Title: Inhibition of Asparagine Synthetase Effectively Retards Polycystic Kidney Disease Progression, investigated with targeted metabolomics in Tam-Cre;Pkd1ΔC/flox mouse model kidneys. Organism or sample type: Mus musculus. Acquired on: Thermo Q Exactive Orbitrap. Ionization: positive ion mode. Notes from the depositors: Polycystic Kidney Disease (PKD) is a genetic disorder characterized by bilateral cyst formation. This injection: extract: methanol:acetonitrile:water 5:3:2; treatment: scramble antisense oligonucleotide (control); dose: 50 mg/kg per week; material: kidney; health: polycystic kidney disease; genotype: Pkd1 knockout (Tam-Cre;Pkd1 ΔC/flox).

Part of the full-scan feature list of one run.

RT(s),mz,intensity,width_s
121,214.253,6.3e5,1
121,430.748,5.0e5,10
121,345.206,3.6e5,1
121,438.321,2.6e5,2
121,829.555,2.4e5,18
121,725.557,2.0e5,9
121,793.559,1.5e5,15
121,815.700,1.4e5,13
121,546.283,1.3e5,8
121,325.169,1.0e5,2
121,408.324,9.0e4,4
121,782.613,7.0e4,2
121,414.321,1.3e6,1
121,342.278,2.9e5,11
121,272.295,2.8e5,1
121,407.756,1.8e5,3
121,213.110,1.2e5,2
121,432.258,1.2e5,3
121,209.013,1.1e5,12
121,621.304,7.9e4,4
121,398.226,6.9e4,3
122,276.269,7.2e5,1
122,502.293,5.5e5,7
122,394.295,3.6e5,2
122,258.206,2.5e5,2
122,130.522,2.2e5,9
122,330.246,2.1e5,1
122,359.149,1.4e5,1
122,376.175,1.4e5,1
122,286.274,1.3e5,1
122,243.159,1.2e5,2
122,369.352,1.2e5,14
122,90.055,1.1e5,18
122,566.382,9.7e4,5
122,806.532,9.5e4,4
122,765.562,8.1e4,13
122,228.159,7.1e4,1
122,240.232,5.7e5,1
122,214.180,3.4e5,2
122,365.277,2.9e5,1
